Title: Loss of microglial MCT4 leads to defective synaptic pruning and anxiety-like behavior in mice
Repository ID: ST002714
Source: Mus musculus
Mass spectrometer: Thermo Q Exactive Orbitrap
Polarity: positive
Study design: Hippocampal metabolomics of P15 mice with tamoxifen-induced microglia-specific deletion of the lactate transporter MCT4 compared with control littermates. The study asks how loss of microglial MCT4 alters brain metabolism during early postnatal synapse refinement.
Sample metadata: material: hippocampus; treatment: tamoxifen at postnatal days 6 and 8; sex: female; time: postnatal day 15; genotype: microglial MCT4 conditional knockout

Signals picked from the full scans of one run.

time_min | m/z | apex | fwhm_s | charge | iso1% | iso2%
1.37 | 102.034 | 8.6e6 | 3 | - | - | -
1.38 | 159.969 | 3.7e6 | 9 | - | - | -
1.38 | 81.521 | 1.8e6 | 2 | - | - | -
1.40 | 102.034 | 9.3e6 | 4 | - | - | -
1.41 | 98.512 | 1.5e7 | 5 | - | - | -
1.41 | 113.964 | 1.5e7 | 10 | - | - | -
1.41 | 90.526 | 8.9e6 | 9 | - | - | -
1.41 | 120.024 | 9.1e5 | 45 | - | - | -
1.41 | 70.013 | 8.9e5 | 50 | - | - | -
1.41 | 79.018 | 2.1e6 | 46 | - | - | -
1.43 | 89.507 | 2.4e6 | 4 | - | - | -
1.43 | 81.521 | 1.9e6 | 3 | - | - | -
1.43 | 143.997 | 1.9e6 | 22 | 1 | 3 | -
1.43 | 91.028 | 6.3e5 | 58 | - | - | -
1.44 | 125.986 | 3.6e6 | 49 | - | - | -
1.47 | 90.526 | 7.1e6 | 1 | - | - | -
1.48 | 102.034 | 8.9e6 | 1 | - | - | -
1.49 | 81.521 | 1.7e6 | 3 | - | - | -
1.50 | 100.011 | 7.6e5 | 59 | - | - | -
1.51 | 113.964 | 1.5e7 | 5 | - | - | -
1.51 | 83.061 | 9.4e6 | 2 | - | - | -
1.51 | 89.507 | 2.8e6 | 4 | - | - | -
1.53 | 98.512 | 1.7e7 | 2 | - | - | -
1.53 | 89.507 | 2.9e6 | 1 | - | - | -
1.53 | 81.521 | 1.6e6 | 2 | - | - | -
1.53 | 99.014 | 1.0e6 | 58 | - | - | -
1.55 | 83.061 | 1.1e7 | 1 | - | - | -
1.55 | 113.964 | 1.5e7 | 1 | 1 | 2 | 1
1.55 | 111.968 | 8.1e5 | 57 | - | - | -
1.56 | 83.060 | 1.1e7 | 1 | - | - | -
1.56 | 141.959 | 6.0e6 | 59 | 1 | 3 | -
1.56 | 131.974 | 5.9e6 | 55 | 1 | 2 | 1
1.56 | 159.969 | 3.6e6 | 9 | - | - | -
1.56 | 158.962 | 1.8e6 | 44 | - | - | -
1.56 | 199.988 | 9.0e5 | 20 | - | - | -
1.56 | 180.990 | 8.4e5 | 20 | - | - | -
1.56 | 128.951 | 8.1e5 | 59 | - | - | -
1.56 | 183.989 | 7.3e5 | 20 | - | - | -
1.56 | 171.993 | 6.8e5 | 18 | - | - | -
1.56 | 185.984 | 6.7e5 | 65 | - | - | -
1.56 | 271.916 | 5.8e5 | 43 | - | - | -
1.58 | 83.060 | 1.2e7 | 3 | - | - | -
1.60 | 98.512 | 1.7e7 | 8 | - | - | -
1.60 | 97.515 | 1.1e6 | 62 | - | - | -
1.61 | 81.521 | 1.4e6 | 2 | - | - | -
1.62 | 186.956 | 5.9e5 | 45 | - | - | -
1.65 | 113.964 | 1.4e7 | 2 | - | - | -
1.65 | 89.507 | 2.6e6 | 3 | - | - | -
1.65 | 220.118 | 7.1e5 | 11 | 1 | 10 | -
1.67 | 83.060 | 1.5e7 | 2 | - | - | -
1.67 | 194.118 | 2.6e6 | 2 | 1 | 11 | -
1.68 | 98.512 | 1.6e7 | 4 | 1 | 0 | -
1.68 | 113.964 | 1.4e7 | 3 | - | - | -
1.68 | 90.526 | 5.7e6 | 5 | - | - | -
1.70 | 102.034 | 1.1e7 | 8 | - | - | -
1.70 | 81.521 | 1.6e6 | 2 | - | - | -
1.71 | 89.507 | 4.7e6 | 3 | - | - | -
1.71 | 153.139 | 3.1e6 | 3 | 1 | 9 | -
1.71 | 298.097 | 3.0e6 | 1 | - | - | -
1.71 | 232.155 | 8.0e5 | 1 | 1 | 10 | -
1.71 | 239.149 | 1.2e6 | 1 | - | - | -
1.72 | 83.060 | 3.1e7 | 2 | - | - | -
1.72 | 188.071 | 1.1e7 | 1 | 1 | 10 | -
1.72 | 205.097 | 9.6e6 | 1 | 1 | 11 | -
1.72 | 146.060 | 6.1e5 | 1 | - | - | -
1.72 | 81.521 | 1.7e6 | 2 | - | - | -
1.72 | 300.202 | 1.5e6 | 1 | - | - | -
1.72 | 150.128 | 9.4e5 | 3 | 1 | 9 | -
1.72 | 283.175 | 6.8e5 | 1 | - | - | -
1.73 | 344.228 | 1.5e6 | 1 | 1 | 14 | -
1.73 | 314.181 | 7.8e5 | 1 | - | - | -
1.73 | 89.507 | 5.6e6 | 2 | - | - | -
1.73 | 137.988 | 8.0e5 | 8 | - | - | -
1.73 | 139.988 | 7.7e5 | 11 | - | - | -
1.73 | 358.207 | 7.4e5 | 1 | - | - | -
1.74 | 154.990 | 4.0e7 | 9 | 1 | 4 | -
1.74 | 182.985 | 1.5e7 | 27 | - | - | -
1.74 | 102.034 | 1.3e7 | 5 | 1 | 0 | 2
1.74 | 152.995 | 2.5e6 | 9 | - | - | -
1.74 | 102.536 | 1.1e6 | 11 | - | - | -
1.74 | 388.254 | 9.7e5 | 1 | - | - | -
1.74 | 169.978 | 7.3e5 | 11 | - | - | -
1.74 | 155.991 | 6.7e5 | 10 | 1 | 13 | -
1.74 | 111.039 | 1.9e6 | 6 | - | - | -
1.74 | 146.981 | 8.2e5 | 10 | 1 | 6 | -
1.74 | 246.170 | 7.6e5 | 1 | - | - | -
1.74 | 432.281 | 6.9e5 | 1 | - | - | -
1.76 | 130.159 | 1.1e6 | 1 | - | - | -
1.77 | 83.060 | 7.1e7 | 1 | - | - | -
1.77 | 110.522 | 5.1e6 | 10 | - | - | -
1.77 | 109.023 | 3.9e6 | 11 | 1 | 2 | 65
1.77 | 144.982 | 1.9e6 | 10 | - | - | -
1.77 | 157.989 | 1.0e6 | 9 | - | - | -
1.77 | 156.991 | 6.7e5 | 9 | - | - | -
1.78 | 110.020 | 6.2e7 | 10 | 1 | 0 | 2
1.78 | 89.507 | 6.1e6 | 2 | - | - | -
1.78 | 139.018 | 3.8e6 | 8 | 1 | 4 | 1
1.78 | 138.996 | 1.4e6 | 9 | 1 | 4 | -
1.78 | 201.160 | 3.0e6 | 1 | 1 | 9 | -
1.78 | 114.074 | 1.4e6 | 3 | - | - | -
1.78 | 109.522 | 1.0e6 | 10 | - | - | -
1.79 | 111.519 | 3.5e6 | 10 | - | - | -
1.79 | 89.507 | 5.4e6 | 4 | - | - | -
1.79 | 122.547 | 3.8e6 | 9 | - | - | -
1.80 | 204.106 | 7.3e5 | 1 | - | - | -
1.80 | 198.128 | 6.3e5 | 1 | 1 | 15 | -
1.81 | 321.131 | 7.2e5 | 2 | 1 | 19 | -
1.81 | 299.149 | 5.7e5 | 2 | 1 | 16 | -
1.82 | 83.060 | 1.2e8 | 4 | - | - | -
1.82 | 196.017 | 5.2e6 | 8 | 1 | 5 | 2
1.82 | 224.012 | 1.0e6 | 9 | - | - | -
1.82 | 69.045 | 9.5e5 | 10 | - | - | -
1.82 | 172.133 | 6.0e5 | 1 | - | - | -
1.82 | 213.142 | 6.0e5 | 4 | - | - | -
1.83 | 83.060 | 1.2e8 | 2 | - | - | -
1.85 | 83.060 | 1.6e8 | 2 | 1 | 5 | -
1.85 | 114.074 | 2.3e6 | 6 | - | - | -
1.85 | 105.042 | 1.4e6 | 5 | 1 | 4 | -
1.85 | 130.534 | 1.2e6 | 8 | - | - | -
1.85 | 84.058 | 1.2e6 | 7 | 1 | 5 | -
1.85 | 131.534 | 8.0e5 | 9 | - | - | -
1.85 | 101.071 | 6.6e5 | 9 | - | - | -
1.87 | 83.060 | 1.1e8 | 2 | 1 | 0 | -
1.87 | 111.519 | 1.9e6 | 4 | - | - | -
1.89 | 83.060 | 7.6e7 | 1 | 1 | 0 | -
1.90 | 84.064 | 6.2e6 | 5 | - | - | -
1.90 | 760.586 | 5.8e6 | 7 | 1 | 47 | 12
1.90 | 183.078 | 4.9e6 | 1 | 1 | 5 | -
1.90 | 782.570 | 2.0e6 | 7 | 1 | 49 | 20
1.90 | 732.554 | 1.8e6 | 7 | 1 | 41 | -
1.90 | 98.984 | 9.4e5 | 1 | - | - | -
1.90 | 810.601 | 9.1e5 | 7 | 1 | 48 | 15
1.90 | 140.011 | 8.9e5 | 1 | - | - | -
1.90 | 407.756 | 7.7e5 | 8 | - | - | -
1.90 | 734.569 | 7.4e5 | 7 | 1 | 38 | 10
1.90 | 758.570 | 6.8e5 | 7 | 1 | 47 | -
1.90 | 155.047 | 6.2e5 | 1 | - | - | -
1.93 | 83.060 | 9.4e7 | 2 | - | - | -
1.93 | 110.522 | 8.3e5 | 1 | - | - | -
1.95 | 83.060 | 4.9e7 | 2 | 1 | 5 | -
1.98 | 83.060 | 3.7e7 | 2 | - | - | -
1.98 | 154.990 | 9.2e5 | 2 | - | - | -
2.15 | 83.060 | 2.1e6 | 4 | - | - | -
2.24 | 83.060 | 1.9e6 | 5 | - | - | -
2.27 | 83.060 | 1.8e6 | 4 | - | - | -
2.33 | 83.060 | 1.6e6 | 2 | - | - | -
2.43 | 144.982 | 9.3e5 | 8 | - | - | -
2.44 | 83.060 | 2.5e6 | 7 | - | - | -
2.49 | 83.060 | 2.9e6 | 4 | - | - | -
2.59 | 83.060 | 3.0e6 | 6 | 1 | 5 | -
2.59 | 144.982 | 7.7e5 | 10 | 1 | 4 | 43
2.68 | 83.060 | 2.7e6 | 8 | - | - | -
2.75 | 83.060 | 2.3e6 | 6 | - | - | -
2.79 | 760.586 | 1.2e6 | 5 | 1 | 44 | 13
2.82 | 282.279 | 3.5e6 | 2 | 1 | 19 | 2
2.85 | 144.982 | 8.7e5 | 13 | - | - | -
2.91 | 83.060 | 2.2e6 | 3 | - | - | -
2.98 | 144.982 | 1.3e6 | 7 | - | - | -
2.98 | 146.981 | 5.9e5 | 10 | - | - | -
3.02 | 83.060 | 1.7e6 | 2 | 1 | 0 | -
3.05 | 101.071 | 6.1e5 | 9 | 1 | 4 | -
3.08 | 83.060 | 2.2e6 | 9 | - | - | -
3.19 | 83.060 | 1.8e6 | 4 | - | - | -
3.25 | 83.060 | 1.6e6 | 4 | 1 | 3 | -
3.30 | 105.042 | 9.5e5 | 3 | - | - | -
3.34 | 146.981 | 6.7e5 | 5 | - | - | -
3.36 | 144.982 | 1.7e6 | 5 | - | - | -
3.37 | 105.042 | 8.7e5 | 3 | - | - | -
3.37 | 146.981 | 7.7e5 | 2 | - | - | -
3.42 | 105.042 | 8.2e5 | 3 | - | - | -
3.47 | 83.060 | 1.3e6 | 6 | - | - | -
3.48 | 144.982 | 2.2e6 | 7 | - | - | -
3.48 | 146.981 | 1.2e6 | 4 | - | - | -
3.59 | 83.060 | 1.4e6 | 6 | - | - | -
3.67 | 144.982 | 1.4e6 | 6 | - | - | -
3.78 | 226.951 | 1.0e7 | 1 | - | - | -
3.78 | 69.045 | 9.0e6 | 1 | - | - | -
3.78 | 90.977 | 7.0e6 | 2 | - | - | -
3.78 | 158.964 | 4.0e6 | 1 | - | - | -
3.78 | 113.071 | 1.6e6 | 1 | - | - | -
3.78 | 760.586 | 1.5e6 | 4 | 1 | 48 | 13
3.78 | 782.569 | 1.0e6 | 2 | 1 | 47 | 16
3.78 | 216.923 | 9.1e5 | 1 | - | - | -
3.78 | 132.003 | 7.4e5 | 1 | - | - | -
3.78 | 153.139 | 1.2e7 | 2 | 1 | 9 | -
3.78 | 105.042 | 9.0e6 | 1 | 1 | 5 | -
3.78 | 304.894 | 3.2e6 | 1 | - | - | -
3.78 | 150.128 | 3.2e6 | 3 | 1 | 10 | -
3.78 | 247.167 | 2.8e6 | 1 | 1 | 11 | -
3.78 | 199.004 | 2.3e6 | 1 | - | - | -
3.78 | 122.097 | 2.0e6 | 2 | 1 | 8 | -
3.78 | 124.087 | 1.9e6 | 2 | - | - | -
3.78 | 171.993 | 1.9e6 | 1 | - | - | -
3.78 | 101.071 | 1.7e6 | 1 | - | - | -
3.78 | 209.946 | 1.6e6 | 1 | - | - | -
3.78 | 372.882 | 1.3e6 | 1 | - | - | -
3.78 | 236.907 | 1.1e6 | 1 | - | - | -
3.78 | 201.002 | 1.1e6 | 1 | - | - | -
3.78 | 382.837 | 1.0e6 | 1 | - | - | -
3.78 | 88.509 | 7.8e5 | 2 | - | - | -
